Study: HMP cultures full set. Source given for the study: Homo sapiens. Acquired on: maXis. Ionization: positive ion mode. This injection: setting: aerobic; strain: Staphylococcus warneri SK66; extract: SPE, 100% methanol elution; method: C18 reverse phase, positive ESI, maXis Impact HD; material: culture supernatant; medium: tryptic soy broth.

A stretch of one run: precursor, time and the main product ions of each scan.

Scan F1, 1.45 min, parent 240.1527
{86.0961, 895}, {87.0964, 87}, {95.0583, 70}, {103.0581, 36}, {110.0703, 677}, {110.1172, 53}, {111.0697, 41}, {124.0783, 34}, {129.1042, 71}, {130.0860, 35}, {134.0947, 46}, {137.0657, 71}, {137.1058, 42}, {142.1053, 46}, {156.0774, 999}, {157.0772, 88}, {162.0725, 55}, {165.1331, 41}, {166.0746, 59}, {177.0569, 49}, {181.1380, 36}, {183.1269, 34}, {183.1456, 52}, {191.1401, 38}, {199.1771, 109}, {212.1532, 45}, {214.1324, 80}, {235.1249, 171}

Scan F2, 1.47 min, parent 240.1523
{84.0797, 21}, {86.0961, 999}, {87.0972, 50}, {98.0589, 31}, {110.0718, 400}, {111.0732, 33}, {116.0687, 43}, {138.0650, 32}, {147.1117, 21}, {156.0768, 770}, {157.0819, 53}, {166.0612, 69}, {183.1516, 48}, {199.1769, 149}, {211.1421, 66}, {225.1237, 21}, {235.1179, 201}, {236.1194, 30}, {240.1499, 27}

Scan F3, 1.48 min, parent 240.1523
{86.0963, 999}, {93.0461, 29}, {110.0709, 330}, {111.0765, 39}, {120.0790, 32}, {156.0761, 758}, {157.0769, 59}, {166.0598, 36}, {183.1479, 26}, {199.1802, 185}, {211.1450, 91}, {224.7562, 22}, {235.1176, 187}, {236.1215, 26}

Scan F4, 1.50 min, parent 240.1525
{83.0584, 43}, {86.0963, 999}, {87.0996, 49}, {93.0446, 22}, {97.0771, 25}, {109.0756, 26}, {110.0694, 340}, {110.1104, 22}, {111.0736, 29}, {116.0716, 65}, {127.0565, 26}, {129.0994, 20}, {156.0768, 830}, {157.0795, 57}, {158.0763, 30}, {166.0356, 29}, {166.0599, 62}, {183.1478, 71}, {184.1519, 23}, {197.1262, 30}, {199.1812, 169}, {201.1167, 22}, {211.1455, 35}, {224.7498, 35}, {228.0909, 22}, {235.0809, 21}, {235.1190, 181}, {236.1262, 31}

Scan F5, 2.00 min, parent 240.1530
{82.0703, 41}, {84.0434, 127}, {86.0963, 999}, {93.0449, 35}, {94.0529, 37}, {95.0649, 37}, {110.0711, 844}, {112.0784, 30}, {116.0716, 58}, {129.0666, 46}, {138.0631, 45}, {141.1026, 38}, {148.0494, 44}, {152.1073, 46}, {160.0640, 35}, {161.0945, 37}, {166.0634, 245}, {178.1376, 101}, {183.1502, 39}, {190.1304, 123}, {197.1245, 106}, {207.1594, 45}, {209.1418, 32}, {213.0277, 32}, {223.1581, 113}, {224.1555, 54}, {225.1268, 83}, {234.1230, 123}

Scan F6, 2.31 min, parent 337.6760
{84.0431, 85}, {86.0948, 23}, {115.0848, 28}, {120.0794, 23}, {130.0486, 178}, {136.0746, 112}, {143.1162, 730}, {144.1194, 42}, {147.0749, 234}, {171.1112, 159}, {227.1004, 120}, {233.1262, 195}, {234.1292, 21}, {244.1268, 999}, {245.1293, 77}, {261.1202, 135}, {268.1628, 46}

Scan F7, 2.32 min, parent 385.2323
{86.0934, 80}, {127.0823, 146}, {155.0762, 159}, {169.1276, 48}, {171.1072, 43}, {215.1323, 999}, {216.1349, 127}, {268.1568, 60}, {272.1518, 528}, {273.1547, 60}, {339.2278, 42}, {385.2324, 124}

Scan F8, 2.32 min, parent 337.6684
{84.0414, 77}, {115.0825, 30}, {120.0765, 35}, {130.0455, 159}, {136.0712, 127}, {143.1131, 724}, {144.1157, 39}, {147.0711, 220}, {171.1073, 153}, {202.1140, 21}, {227.0954, 116}, {233.1208, 201}, {234.1235, 21}, {244.1211, 999}, {245.1241, 96}, {261.1144, 150}, {268.1560, 50}

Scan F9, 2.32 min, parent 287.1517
{84.0771, 29}, {86.0942, 43}, {98.0572, 23}, {110.0666, 21}, {112.0827, 146}, {113.0674, 57}, {116.0664, 999}, {117.0698, 41}, {120.0762, 118}, {124.0830, 21}, {127.0815, 95}, {129.0990, 36}, {142.0928, 312}, {155.0781, 52}, {156.0909, 53}, {157.1035, 36}, {169.1022, 114}, {186.1289, 238}, {197.0971, 73}, {214.1224, 622}, {215.1257, 35}, {217.1256, 50}

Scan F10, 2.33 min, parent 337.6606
{84.0390, 94}, {86.0923, 40}, {102.0483, 20}, {115.0800, 30}, {120.0732, 55}, {129.0941, 20}, {130.0424, 178}, {131.0439, 21}, {136.0685, 109}, {143.1096, 902}, {144.1144, 33}, {147.0682, 230}, {171.1024, 139}, {226.1054, 23}, {227.0905, 106}, {233.1161, 234}, {234.1175, 28}, {244.1157, 999}, {245.1171, 119}, {261.1088, 149}, {268.1507, 56}

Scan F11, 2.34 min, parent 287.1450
{84.0406, 130}, {84.0757, 78}, {86.0915, 311}, {103.0472, 47}, {106.0459, 52}, {110.0653, 194}, {112.0798, 168}, {113.0612, 63}, {116.0634, 999}, {117.0651, 60}, {120.0734, 409}, {121.0774, 55}, {127.0790, 134}, {129.0955, 128}, {142.0902, 337}, {155.0709, 36}, {157.0970, 42}, {166.0554, 62}, {169.0979, 102}, {186.1223, 124}, {197.0962, 39}, {212.1274, 36}, {213.1008, 39}, {214.1164, 566}, {215.1193, 42}, {217.1211, 90}, {245.1188, 70}, {253.1151, 45}

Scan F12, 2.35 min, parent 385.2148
{86.0892, 62}, {127.0765, 95}, {155.0691, 116}, {169.1208, 37}, {171.0993, 32}, {215.1224, 999}, {216.1256, 94}, {268.1452, 46}, {272.1395, 389}, {273.1428, 48}, {339.2129, 33}, {385.2148, 99}

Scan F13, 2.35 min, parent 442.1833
{84.0378, 551}, {84.0742, 190}, {86.0891, 490}, {101.0625, 182}, {102.0460, 291}, {110.0619, 999}, {116.0609, 836}, {120.0713, 112}, {129.0921, 294}, {140.0600, 167}, {168.0504, 99}, {176.1035, 106}, {181.0473, 167}, {185.0772, 193}, {199.0542, 103}, {203.0869, 691}, {204.0899, 76}, {217.0650, 255}, {227.0490, 85}, {231.0802, 202}, {235.1019, 115}, {245.0579, 300}, {253.1095, 141}, {312.1283, 109}, {357.1526, 75}, {371.6602, 109}, {372.1609, 92}, {425.7102, 111}

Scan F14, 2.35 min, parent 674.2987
{115.0781, 22}, {129.0931, 23}, {130.0393, 60}, {136.0646, 75}, {143.1068, 60}, {147.0653, 196}, {171.1006, 63}, {198.1068, 23}, {213.1078, 23}, {226.1005, 32}, {227.0842, 87}, {233.1106, 231}, {234.1160, 29}, {244.1103, 999}, {245.0958, 187}, {246.0990, 35}, {261.1036, 106}, {268.1459, 69}, {343.1697, 36}, {403.2034, 35}, {407.1592, 23}, {431.1959, 69}, {504.2060, 718}, {505.1994, 217}, {506.2030, 41}, {671.3401, 65}, {672.3040, 22}, {674.2974, 185}

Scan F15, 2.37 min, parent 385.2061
{86.0876, 127}, {110.0586, 35}, {120.0694, 39}, {127.0737, 158}, {128.0930, 56}, {129.0879, 54}, {136.0623, 31}, {155.0659, 170}, {169.1163, 60}, {171.0954, 65}, {215.1172, 999}, {216.1205, 101}, {229.1304, 70}, {240.1485, 23}, {254.1232, 28}, {255.1088, 21}, {268.1360, 50}, {272.1331, 381}, {273.1376, 51}, {286.1483, 33}, {339.2058, 39}, {385.2072, 110}

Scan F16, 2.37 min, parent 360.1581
{86.0870, 41}, {104.0422, 183}, {116.0590, 50}, {120.0688, 48}, {181.0797, 23}, {201.0844, 106}, {217.1115, 121}, {229.0778, 95}, {229.1318, 999}, {230.1344, 85}, {245.1033, 74}, {263.1120, 45}, {360.1590, 269}

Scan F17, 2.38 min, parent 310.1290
{84.0341, 37}, {84.0709, 183}, {85.0745, 24}, {104.0400, 900}, {105.0432, 52}, {106.0339, 28}, {116.0561, 65}, {120.0656, 245}, {129.0859, 109}, {130.0333, 40}, {130.0706, 107}, {147.0948, 165}, {181.0725, 31}, {199.0896, 46}, {206.0733, 24}, {217.1070, 219}, {218.1089, 28}, {223.0916, 25}, {226.1276, 90}, {244.1356, 999}, {245.1028, 147}, {245.1365, 105}, {246.1027, 30}, {251.0901, 102}, {279.0814, 88}, {286.1306, 73}, {300.1327, 27}, {310.1297, 34}

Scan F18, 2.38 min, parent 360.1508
{86.0855, 51}, {104.0398, 188}, {116.0563, 61}, {120.0655, 83}, {129.0863, 22}, {181.0748, 36}, {201.0808, 100}, {217.1063, 141}, {218.1103, 22}, {229.0724, 99}, {229.1269, 999}, {230.1311, 83}, {245.0979, 69}, {263.1078, 38}, {360.1503, 285}

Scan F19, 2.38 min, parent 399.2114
{86.0853, 33}, {143.0998, 102}, {171.0924, 45}, {183.1269, 22}, {215.1128, 101}, {229.1266, 999}, {230.1293, 87}

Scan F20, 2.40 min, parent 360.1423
{84.0685, 30}, {86.0835, 198}, {104.0374, 172}, {110.0545, 28}, {116.0532, 112}, {120.0632, 131}, {129.0822, 32}, {132.0816, 26}, {141.0819, 26}, {155.0949, 56}, {173.0863, 21}, {181.0726, 28}, {183.0858, 42}, {200.1104, 258}, {201.0767, 81}, {201.1111, 34}, {217.1020, 356}, {218.1067, 37}, {228.0997, 49}, {229.0669, 94}, {229.1215, 999}, {230.0686, 21}, {230.1249, 87}, {245.0931, 197}, {245.1533, 20}, {246.0963, 31}, {263.1015, 96}, {360.1428, 263}

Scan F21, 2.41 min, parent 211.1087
{86.0815, 135}, {98.0429, 46}, {114.0716, 36}, {115.0733, 6}, {127.0657, 11}, {138.1037, 56}, {139.1065, 7}, {153.0399, 17}, {154.0477, 132}, {155.0509, 16}, {155.1285, 43}, {183.1181, 127}, {184.1210, 11}, {194.0845, 10}, {211.1089, 999}

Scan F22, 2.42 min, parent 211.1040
{86.0797, 178}, {98.0409, 64}, {110.0384, 9}, {113.0508, 10}, {114.0695, 25}, {126.0190, 5}, {126.0532, 6}, {127.0618, 9}, {138.1007, 87}, {153.0356, 22}, {154.0438, 143}, {155.0490, 19}, {155.1238, 35}, {166.0904, 6}, {183.1145, 114}, {184.1178, 12}, {194.0802, 9}, {195.0571, 8}, {195.0856, 7}, {211.1040, 999}

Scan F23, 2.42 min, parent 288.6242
{83.0442, 29}, {86.0800, 263}, {93.0268, 22}, {95.0417, 30}, {110.0502, 999}, {111.0527, 45}, {116.0483, 723}, {117.0512, 28}, {138.0393, 36}, {161.0779, 29}, {178.0997, 218}, {179.1011, 20}, {183.1143, 30}, {206.0902, 35}, {223.1129, 413}, {224.1158, 40}, {251.1023, 460}, {252.1060, 60}

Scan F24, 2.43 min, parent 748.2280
{84.0643, 35}, {120.0573, 36}, {129.0766, 51}, {130.0608, 37}, {147.0836, 71}, {155.0515, 43}, {167.0500, 75}, {183.1121, 36}, {185.0567, 104}, {217.0921, 153}, {226.0721, 35}, {226.1146, 58}, {229.1106, 119}, {233.0504, 152}, {244.0842, 42}, {244.1195, 329}, {245.0833, 48}, {245.1223, 45}, {261.0417, 80}, {284.0696, 55}, {342.1750, 111}, {472.1489, 53}, {488.1942, 61}, {642.2198, 29}, {730.2136, 32}, {746.2192, 66}, {746.3168, 34}, {748.2275, 999}

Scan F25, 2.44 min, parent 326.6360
{84.0266, 68}, {86.0778, 319}, {101.0490, 22}, {115.0621, 24}, {130.0222, 131}, {147.0448, 225}, {169.0972, 237}, {170.1003, 21}, {183.1099, 21}, {185.1256, 397}, {186.1299, 33}, {191.1063, 43}, {197.0869, 158}, {198.0865, 21}, {211.0993, 33}, {213.1148, 172}, {227.0541, 158}, {244.0774, 999}, {245.0805, 85}, {310.1465, 155}

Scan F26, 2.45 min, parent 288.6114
{83.0405, 32}, {86.0760, 268}, {93.0221, 24}, {95.0378, 34}, {110.0450, 999}, {111.0475, 50}, {116.0430, 791}, {117.0457, 38}, {138.0337, 36}, {161.0712, 37}, {178.0917, 216}, {179.0943, 23}, {183.1065, 34}, {206.0800, 27}, {211.0952, 21}, {223.1029, 427}, {224.1052, 47}, {251.0912, 512}, {252.0944, 64}

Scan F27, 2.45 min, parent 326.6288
{84.0243, 77}, {86.0758, 365}, {87.0792, 23}, {101.0463, 21}, {115.0592, 27}, {130.0189, 160}, {147.0415, 237}, {169.0938, 230}, {183.1067, 22}, {185.1212, 413}, {186.1237, 38}, {191.1025, 45}, {197.0825, 164}, {211.0939, 31}, {213.1097, 179}, {227.0494, 160}, {244.0718, 999}, {245.0744, 91}, {310.1399, 144}

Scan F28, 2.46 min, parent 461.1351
{86.0763, 33}, {101.0466, 33}, {104.0279, 29}, {110.0452, 114}, {112.0499, 20}, {120.0528, 21}, {157.0601, 151}, {178.0923, 39}, {205.0522, 135}, {223.1028, 56}, {229.1008, 999}, {230.1036, 111}, {233.0399, 51}, {251.0916, 89}

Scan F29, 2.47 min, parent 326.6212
{84.0222, 82}, {86.0741, 332}, {87.0759, 28}, {101.0433, 32}, {115.0571, 30}, {116.0407, 24}, {128.0737, 42}, {130.0162, 125}, {147.0380, 241}, {169.0898, 246}, {183.1010, 27}, {185.1168, 395}, {186.1193, 29}, {191.0962, 39}, {197.0773, 142}, {198.0774, 26}, {211.0893, 31}, {213.1054, 165}, {226.0594, 20}, {227.0444, 157}, {244.0662, 999}, {245.0686, 85}, {310.1327, 151}

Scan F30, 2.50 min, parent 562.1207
{104.0208, 104}, {130.0468, 70}, {141.0224, 23}, {175.0551, 54}, {185.0359, 93}, {203.0415, 73}, {229.0853, 999}, {230.0884, 110}, {286.0897, 34}, {316.0372, 75}, {360.0857, 134}, {361.0884, 23}, {562.1196, 26}

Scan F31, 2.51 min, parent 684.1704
{86.0682, 138}, {133.0169, 24}, {213.0176, 40}, {215.0692, 228}, {216.0714, 25}, {230.0390, 999}, {231.0413, 112}, {243.0550, 373}, {244.0575, 45}, {329.0753, 87}, {342.0902, 21}, {356.1027, 352}, {357.1055, 64}, {427.1532, 83}, {455.1391, 326}, {456.1416, 75}, {684.1708, 169}

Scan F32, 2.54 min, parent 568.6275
{84.0495, 38}, {86.0643, 51}, {115.0437, 56}, {129.0543, 83}, {133.0115, 45}, {183.0811, 21}, {197.0555, 35}, {198.0503, 78}, {213.0079, 76}, {226.0350, 252}, {227.0366, 27}, {228.0852, 21}, {230.0286, 999}, {231.0304, 120}, {329.0582, 23}, {339.0780, 87}, {468.0725, 68}

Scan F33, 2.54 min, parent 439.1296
{86.0641, 191}, {98.0237, 64}, {116.0272, 24}, {120.0352, 29}, {126.0077, 74}, {155.0948, 23}, {183.0812, 317}, {184.0846, 25}, {195.0407, 34}, {211.0662, 552}, {212.0683, 54}, {215.0572, 21}, {229.0700, 559}, {230.0729, 81}, {308.0829, 21}, {326.0872, 999}, {327.0907, 159}, {439.1302, 260}

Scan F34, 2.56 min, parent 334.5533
{86.0622, 483}, {88.0042, 64}, {110.0282, 57}, {116.0250, 112}, {120.0332, 40}, {125.0227, 72}, {132.0479, 48}, {141.0445, 83}, {143.0610, 64}, {156.0396, 177}, {165.9953, 37}, {167.0148, 163}, {183.0415, 55}, {183.0807, 65}, {184.0365, 136}, {194.9985, 83}, {201.0445, 999}, {202.0477, 88}, {212.0201, 531}, {213.0177, 40}, {229.0320, 88}, {229.0650, 553}, {230.0676, 58}, {237.0420, 52}, {239.0445, 67}, {251.0511, 45}, {309.0283, 70}, {326.0437, 79}

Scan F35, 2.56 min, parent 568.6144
{84.0478, 44}, {86.0620, 121}, {110.0266, 22}, {115.0407, 59}, {116.0245, 27}, {120.0324, 25}, {129.0515, 115}, {133.0079, 50}, {169.0658, 22}, {183.0771, 38}, {197.0489, 27}, {198.0455, 59}, {213.0035, 71}, {215.0518, 45}, {226.0300, 214}, {227.0159, 28}, {229.0652, 59}, {230.0236, 999}, {231.0194, 96}, {244.0350, 24}, {329.0515, 32}, {339.0715, 117}, {348.0746, 22}, {468.0640, 61}

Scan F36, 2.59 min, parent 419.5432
{86.0588, 66}, {120.0271, 60}, {127.0300, 74}, {133.0030, 64}, {138.0685, 23}, {155.0134, 225}, {156.0152, 20}, {183.0690, 96}, {211.0502, 20}, {212.9953, 135}, {217.0391, 169}, {218.0414, 27}, {230.0129, 999}, {231.0158, 95}, {240.0655, 38}, {245.0219, 117}, {246.0231, 27}, {252.0250, 97}, {302.0170, 29}, {337.0762, 319}, {338.0789, 74}, {365.0587, 293}, {366.0615, 54}, {399.0280, 137}, {400.0327, 24}

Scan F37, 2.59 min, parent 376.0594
{86.0584, 50}, {103.0090, 25}, {120.0279, 331}, {121.0307, 31}, {132.0460, 21}, {183.0696, 36}, {185.0839, 27}, {217.0385, 183}, {229.0549, 999}, {230.0578, 118}, {244.0211, 25}, {245.0214, 180}, {246.0245, 23}, {376.0592, 258}

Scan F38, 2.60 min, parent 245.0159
{91.0111, 17}, {98.0147, 101}, {120.0255, 542}, {121.0281, 40}, {125.0125, 14}, {148.0073, 15}, {152.9955, 61}, {154.0026, 324}, {155.0066, 22}, {172.0329, 47}, {189.0507, 12}, {217.0338, 99}, {218.0378, 12}, {245.0159, 999}

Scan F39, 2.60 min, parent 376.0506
{86.0569, 62}, {103.0058, 23}, {110.0210, 20}, {116.0167, 25}, {120.0252, 353}, {121.0288, 36}, {136.0135, 35}, {183.0648, 23}, {185.0780, 31}, {213.0614, 21}, {217.0336, 180}, {229.0493, 999}, {230.0521, 82}, {244.0534, 21}, {245.0166, 180}, {263.0188, 24}, {376.0501, 253}

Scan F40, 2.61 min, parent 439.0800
{86.0547, 460}, {87.0590, 37}, {98.0127, 38}, {110.0171, 30}, {116.0140, 255}, {120.0226, 39}, {125.9940, 76}, {155.0064, 29}, {169.0514, 38}, {183.0614, 466}, {184.0610, 30}, {185.0753, 66}, {197.0333, 73}, {211.0422, 999}, {212.0437, 105}, {213.0557, 157}, {229.0441, 389}, {230.0495, 33}, {296.0881, 30}, {310.0606, 21}, {324.0717, 410}, {325.0784, 52}, {326.0500, 403}, {327.0529, 61}, {328.0594, 31}, {342.0744, 80}, {439.0794, 536}

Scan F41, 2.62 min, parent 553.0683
{86.0547, 47}, {98.0128, 23}, {125.9931, 30}, {141.0335, 27}, {155.0432, 48}, {171.0671, 20}, {183.0244, 24}, {200.0428, 143}, {228.0241, 68}, {229.0442, 302}, {230.0464, 36}, {263.0122, 196}, {325.0299, 40}, {326.0503, 999}, {327.0525, 167}, {360.0184, 411}

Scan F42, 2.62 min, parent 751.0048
{120.0228, 23}, {136.0098, 159}, {137.0123, 15}, {166.0068, 48}, {169.0519, 152}, {170.0547, 19}, {181.0095, 48}, {197.0335, 102}, {199.0116, 16}, {208.9921, 33}, {226.9940, 15}, {233.0157, 100}, {234.0182, 16}, {260.9972, 127}, {262.0006, 18}, {263.0120, 152}, {264.0149, 17}, {326.0137, 66}, {342.0165, 32}, {343.0312, 36}, {360.0187, 30}, {391.9916, 33}, {461.0222, 15}, {488.9991, 221}, {490.0023, 55}, {539.0586, 20}, {588.0200, 23}, {751.0046, 999}

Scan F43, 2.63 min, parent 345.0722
{83.0238, 23}, {86.0585, 278}, {93.0040, 37}, {95.0188, 20}, {110.0236, 999}, {111.0270, 48}, {116.0203, 342}, {138.0071, 60}, {161.0385, 22}, {165.9893, 86}, {178.0570, 312}, {179.0585, 36}, {183.0687, 58}, {206.0387, 42}, {211.0522, 48}, {217.0565, 81}, {223.0591, 519}, {224.0620, 80}, {229.0560, 639}, {230.0605, 70}, {231.0537, 21}, {233.0375, 30}, {234.0232, 53}, {251.0417, 923}, {252.0444, 140}, {279.0251, 26}, {319.0757, 35}, {330.0495, 30}

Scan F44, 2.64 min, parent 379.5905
{84.0182, 239}, {102.0229, 522}, {118.0490, 999}, {119.0507, 62}, {120.0430, 439}, {141.0583, 143}, {143.0728, 586}, {169.0451, 148}, {169.0811, 71}, {171.0598, 469}, {183.0560, 165}, {194.0627, 114}, {197.0673, 74}, {199.0456, 265}, {217.0661, 925}, {218.0688, 99}, {227.0328, 683}, {229.0481, 305}, {245.0524, 767}, {246.0569, 137}, {247.0536, 78}, {268.0827, 528}, {269.0864, 70}, {316.0682, 107}, {326.0701, 157}, {342.0741, 88}, {344.0762, 703}, {345.0797, 107}

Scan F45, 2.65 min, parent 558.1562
{171.0963, 30}, {199.0816, 30}, {229.0838, 23}, {263.0580, 234}, {264.0610, 31}, {360.0802, 999}, {361.0830, 195}

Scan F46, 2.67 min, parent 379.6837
{84.0384, 297}, {86.0899, 362}, {102.0475, 478}, {110.0630, 151}, {116.0634, 179}, {118.0779, 974}, {120.0721, 430}, {130.0421, 131}, {141.0908, 118}, {143.1077, 688}, {169.0869, 119}, {169.1236, 140}, {171.1015, 435}, {183.1008, 160}, {185.1549, 160}, {194.1098, 104}, {197.1142, 108}, {199.0982, 307}, {217.1196, 999}, {227.0892, 407}, {228.0916, 120}, {229.1039, 227}, {229.1440, 130}, {244.1141, 145}, {245.1121, 591}, {253.1395, 99}, {268.1499, 440}, {344.1599, 623}

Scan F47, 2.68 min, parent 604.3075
{86.0908, 90}, {110.0636, 365}, {116.0633, 205}, {138.0571, 222}, {166.0503, 999}, {167.0532, 94}, {183.1378, 380}, {211.1305, 432}, {212.1335, 47}, {229.1404, 188}, {233.1251, 63}, {251.1336, 167}, {261.1176, 132}, {263.1212, 42}, {279.1281, 567}, {280.1320, 80}, {326.1868, 811}, {327.1895, 130}, {376.1737, 149}, {439.2638, 43}, {461.2578, 112}, {471.2450, 57}, {489.2507, 675}, {490.2540, 162}, {586.2982, 191}, {587.3004, 92}, {602.3219, 41}, {604.3055, 848}

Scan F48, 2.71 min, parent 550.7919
{86.0960, 21}, {116.0691, 22}, {120.0801, 43}, {127.0855, 46}, {133.0607, 42}, {136.0749, 266}, {137.0764, 20}, {155.0813, 148}, {183.1491, 88}, {213.0861, 76}, {217.1337, 139}, {230.1133, 999}, {231.1165, 109}, {235.1437, 146}, {236.1477, 23}, {240.1694, 31}, {245.1279, 94}, {252.1332, 40}, {263.1385, 77}, {326.2073, 21}, {337.2220, 127}, {338.2250, 25}, {360.1900, 41}, {365.2182, 187}, {366.2200, 45}, {399.2030, 35}

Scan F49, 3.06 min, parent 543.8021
{86.0949, 167}, {116.0695, 999}, {117.0727, 58}, {120.0541, 131}, {126.0572, 48}, {132.1003, 51}, {151.1262, 46}, {167.0833, 48}, {169.1332, 88}, {183.1426, 80}, {195.1134, 56}, {207.1113, 157}, {211.1456, 80}, {217.1102, 52}, {218.0931, 59}, {227.1249, 58}, {229.1555, 335}, {233.1374, 236}, {234.1401, 58}, {261.1306, 109}, {308.1961, 46}, {337.1685, 50}, {358.1967, 57}, {365.1608, 77}, {367.2052, 62}, {471.2729, 48}, {473.2751, 74}, {533.2512, 63}

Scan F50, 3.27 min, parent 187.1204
{91.0554, 76}, {98.0588, 53}, {100.0838, 110}, {106.0218, 114}, {124.0077, 68}, {128.9522, 53}, {140.0458, 46}, {143.0592, 205}, {145.9262, 87}, {153.0717, 72}, {154.0707, 72}, {164.9397, 61}, {169.0214, 106}, {170.0676, 95}, {181.0704, 114}, {184.0861, 91}, {185.0653, 110}, {187.1221, 999}

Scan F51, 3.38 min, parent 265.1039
{108.0748, 68}, {134.0693, 123}, {166.0932, 105}, {177.0902, 110}, {183.0747, 59}, {192.9044, 114}, {194.0837, 91}, {205.0960, 50}, {218.1023, 82}, {231.1296, 91}, {236.1280, 141}, {241.1085, 78}, {259.0931, 119}, {265.1012, 999}
